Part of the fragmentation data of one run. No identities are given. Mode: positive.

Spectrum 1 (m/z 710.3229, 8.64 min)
            m/z intensidade [%]
-------------------------------
        355.069             100
        285.009              56
         91.058              52
        103.076              52
        309.278              48
        356.070              40
        286.009              15
        373.080              14
        357.068              14
        147.101              13
        268.978              12
        310.282              11
         89.060              10
        303.020               8
        133.086               6
        374.081               6
        287.008               5

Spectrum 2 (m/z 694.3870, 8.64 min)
            m/z intensidade [%]
-------------------------------
        103.076             100
        147.101              26
        225.043              23
        147.047              10
        237.079              10
         91.058               8
         89.060               7
        309.278               6
        207.087               5
        104.079               5
        255.089               5
        226.043               5
        227.022               4
        191.073               4
        133.086               4
        251.112               4
        355.069               4
        694.384               4

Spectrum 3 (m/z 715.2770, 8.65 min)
            m/z intensidade [%]
-------------------------------
        715.282             100
        103.076              40
        147.101               9
         89.060               6
        147.047               5
         95.016               5
         91.058               4
        575.503               4
        359.072               3
        133.086               3
        309.278               3
        104.079               2
        225.046               2
         87.045               2
        358.068               2
        419.002               2
        299.066               2
        285.013               2

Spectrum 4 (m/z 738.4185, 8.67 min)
            m/z intensidade [%]
-------------------------------
        103.076             100
        225.043              27
        309.278              24
        147.101              22
         89.060              15
         91.058              12
        147.047              12
        133.086               9
        310.282               8
         95.016               8
         87.045               7
        226.043               6
        104.079               5
        355.070               5
        285.009               5
        299.061               5
        227.025               5
        191.076               4

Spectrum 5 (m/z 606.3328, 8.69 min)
            m/z intensidade [%]
-------------------------------
        103.076             100
        147.102              32
        237.079              17
        225.043              17
        207.087              10
        255.089               8
        281.105               7
        181.071               6
        104.079               5
         91.058               4
        238.080               4
         89.060               3
        147.047               3
        226.043               3
        251.112               3

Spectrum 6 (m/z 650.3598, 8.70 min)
            m/z intensidade [%]
-------------------------------
        103.076             100
        147.101              23
        225.043              20
        237.079              14
        309.278              12
         91.058               7
         89.060               7
        207.087               6
        281.247               6
        104.079               6
        147.047               5
        255.090               5
        281.105               4
        181.071               4
        133.086               4
        226.043               4
        251.112               4
        227.022               3

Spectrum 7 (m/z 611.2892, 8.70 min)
            m/z intensidade [%]
-------------------------------
        611.289             100
        103.076              13
         89.060               4
        147.101               4
        123.081               3
        133.086               2
        309.278               2
         95.016               1
        147.047               1
        219.076               1
        397.212               1
        297.124               1
         91.058               1
         85.102               1
         87.045               1
        121.065               1
        359.027               1
        447.346               1

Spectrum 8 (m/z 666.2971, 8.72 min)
            m/z intensidade [%]
-------------------------------
        309.278             100
        355.069              31
        103.076              27
        310.282              22
        285.009              16
         91.058              14
        356.070              12
        147.101               8
        373.080               5
        357.068               4
        286.010               4
         89.060               4
        268.978               3

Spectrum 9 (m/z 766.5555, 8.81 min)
            m/z intensidade [%]
-------------------------------
        103.076             100
        147.101              25
         89.060              13
        133.086               7
        147.047               7
        309.278               6
         95.016               6
        104.079               5
        117.091               5
        225.043               5
         91.058               4
         87.045               4

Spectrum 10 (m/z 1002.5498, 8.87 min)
            m/z intensidade [%]
-------------------------------
        103.076             100
        147.101              22
        299.062              12
         89.060               7
        147.047               5
        104.079               5
        225.046               4
         95.016               4
        237.079               4
        133.088               3
        181.071               3
         87.045               3

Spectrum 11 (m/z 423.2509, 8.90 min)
            m/z intensidade [%]
-------------------------------
        359.209             100
        189.006              74
        174.992              64
        377.219              55
        173.011              46
        177.008              38
        341.198              32
        203.021              29
        361.204              25
        158.995              25
        116.972              25
        360.211              24
        185.011              23
        145.016              22
        116.985              21
        191.004              20
        181.055              20
        187.029              19

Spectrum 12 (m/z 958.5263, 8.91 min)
            m/z intensidade [%]
-------------------------------
        103.076             100
        147.102              23
        299.061              11
        147.047               6
         89.060               5
        270.315               5
        104.079               5
        237.079               4
        225.043               4
        181.071               4
         95.016               3
        207.087               3

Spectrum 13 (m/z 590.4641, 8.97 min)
            m/z intensidade [%]
-------------------------------
        103.076             100
        147.102              85
         89.060              11
        309.278               7
        148.107               7
        255.232               5
        200.240               5
        104.080               5
        171.138               4
        133.087               4
        253.169               4
         87.045               3

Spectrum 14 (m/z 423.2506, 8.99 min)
            m/z intensidade [%]
-------------------------------
        359.209             100
        189.006              85
        174.990              71
        377.220              60
        173.011              50
        177.008              42
        203.021              34
        341.198              33
        361.204              31
        158.995              30
        360.212              27
        116.972              26
        185.011              24
        187.029              22
        116.985              21
        145.016              20
        191.004              19
        199.026              19

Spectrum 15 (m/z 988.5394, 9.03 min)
            m/z intensidade [%]
-------------------------------
        103.076             100
        147.101              22
        299.061              18
         89.060              15
        167.055              15
        147.047              10
        133.086               8
         87.045               6
        149.045               5
        225.046               5
        104.079               5
        117.091               5
        300.062               5
         95.016               4
        191.076               4
        115.076               3
         91.058               3
        270.316               3

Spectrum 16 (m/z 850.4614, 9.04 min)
            m/z intensidade [%]
-------------------------------
        103.076             100
        147.101              17
         89.060              11
        147.047               7
         95.016               6
        133.086               6
         91.058               4
        104.080               4
         87.045               4
        225.046               4
        447.348               3
        299.062               3

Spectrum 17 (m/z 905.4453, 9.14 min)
            m/z intensidade [%]
-------------------------------
        905.440             100
        103.076              97
        147.101              19
         89.060              12
        147.047               8
         95.016               6
        270.315               6
        104.079               6
        133.086               5
        225.043               5
        623.358               5
         91.058               4
         87.045               4
        117.091               3
        299.060               3
        447.346               3

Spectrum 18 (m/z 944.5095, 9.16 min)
            m/z intensidade [%]
-------------------------------
        103.076             100
        147.101              22
        299.061              18
        167.055              16
         89.060              11
        147.047               8
        133.086               6
         95.016               5
        255.232               5
        225.043               5
        149.045               5
        171.138               5
         87.045               5
        104.079               5
        300.062               5
         91.058               4
        117.091               4
        115.076               4

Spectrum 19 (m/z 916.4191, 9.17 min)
            m/z intensidade [%]
-------------------------------
        359.028             100
        103.076              93
        429.088              49
         91.058              35
        360.028              29
        147.101              23
        430.089              22
        167.055              20
         89.060              15
        361.026              10
        133.086               8
        342.996               8
        431.086               7
        225.042               7
        149.045               7
        147.047               5
        104.079               5
        341.017               5

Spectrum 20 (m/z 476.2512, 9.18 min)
            m/z intensidade [%]
-------------------------------
        155.070             100
        433.207              89
        200.237              42
        434.212              26
        173.081              25
        217.110              19
        111.045              16
        103.077              14
        156.075              12
        389.184              10
        201.243               7
         90.978               6
        200.221               6
        347.181               6
        431.354               5
        447.353               4
         89.061               3
        283.750               3

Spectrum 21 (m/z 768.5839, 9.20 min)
            m/z intensidade [%]
-------------------------------
        103.076             100
        147.102              33
         89.060              10
        133.086               6
        117.091               6
        104.079               5
         87.045               4
        147.047               3
        299.062               3

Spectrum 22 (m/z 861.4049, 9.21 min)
            m/z intensidade [%]
-------------------------------
        861.414             100
        103.076              94
        147.102              18
         89.060              13
        147.047               9
         95.016               7
        133.086               7
        104.079               6
        225.043               5
         91.058               4
         87.045               4
        299.061               4
        447.347               3

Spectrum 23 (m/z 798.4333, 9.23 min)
            m/z intensidade [%]
-------------------------------
        103.076             100
        147.101              19
         89.060              12
         95.016               7
        147.047               7
         91.058               7
        133.086               6
        104.080               6
        225.043               5
         87.044               4
        167.058               4
        299.062               3
        447.345               3

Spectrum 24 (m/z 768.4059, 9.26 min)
            m/z intensidade [%]
-------------------------------
        103.076             100
        147.102              24
        299.061              14
        167.055              13
        147.047               9
        237.079               7
        225.043               6
         89.060               5
        149.045               5
        311.098               5
        104.079               5
        207.087               4
        191.073               4
        300.062               4
         95.016               3
        115.076               3

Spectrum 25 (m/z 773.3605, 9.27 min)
            m/z intensidade [%]
-------------------------------
        773.361             100
        103.076              60
        147.101              12
         89.060               8
        147.047               6
         95.016               5
        491.283               5
        133.086               4
        104.079               4
         91.058               4
        225.042               3
         87.045               3
        299.062               2
        145.068               2
        167.055               2
        359.027               2

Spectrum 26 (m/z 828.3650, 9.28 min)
            m/z intensidade [%]
-------------------------------
        359.028             100
        103.076              90
        429.088              50
         91.058              41
        360.029              30
        167.055              24
        430.089              22
        147.101              20
         89.060              13
        342.997               9
        361.026               9
        133.086               9
        225.043               8
        149.045               7
        431.086               7
        147.047               6
         95.016               6
        341.016               5

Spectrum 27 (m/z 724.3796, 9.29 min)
            m/z intensidade [%]
-------------------------------
        103.076             100
        147.101              25
        167.055              12
        299.061              11
        237.079               9
        311.097               6
        225.043               5
        207.086               5
        104.079               5
         89.060               4
        181.071               4
        149.045               3
        300.062               3
        147.047               3
        115.076               3

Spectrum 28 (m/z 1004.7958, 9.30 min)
            m/z intensidade [%]
-------------------------------
        309.278             100
        310.282              22
        103.076              12
         95.086               4
         81.070               3
         83.086               3

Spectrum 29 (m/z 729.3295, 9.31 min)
            m/z intensidade [%]
-------------------------------
        729.334             100
        103.076              37
        147.102               8
         89.060               7
        447.256               5
        147.047               4
        309.278               4
         95.016               3
        133.086               3
         91.058               2
        104.079               2
         87.045               2
        225.042               2
        299.061               2
        191.073               1
        117.091               1
        145.068               1
        285.010               1

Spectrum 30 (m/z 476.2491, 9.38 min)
            m/z intensidade [%]
-------------------------------
        155.070             100
        433.206              95
        200.237              55
        173.081              24
        434.210              23
        217.107              19
        389.180              17
        201.244              15
        111.046              12
        156.075               4
         83.050               4
        127.077               3

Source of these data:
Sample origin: Homo sapiens
Acquired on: Q Exactive
Preparation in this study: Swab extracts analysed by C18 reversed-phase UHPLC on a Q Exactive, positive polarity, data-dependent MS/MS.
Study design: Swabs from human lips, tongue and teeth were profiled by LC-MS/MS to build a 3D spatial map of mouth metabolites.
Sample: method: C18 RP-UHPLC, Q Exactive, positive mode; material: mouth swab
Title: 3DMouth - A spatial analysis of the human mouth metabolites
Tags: Human, Swab, Mouth, Teeth
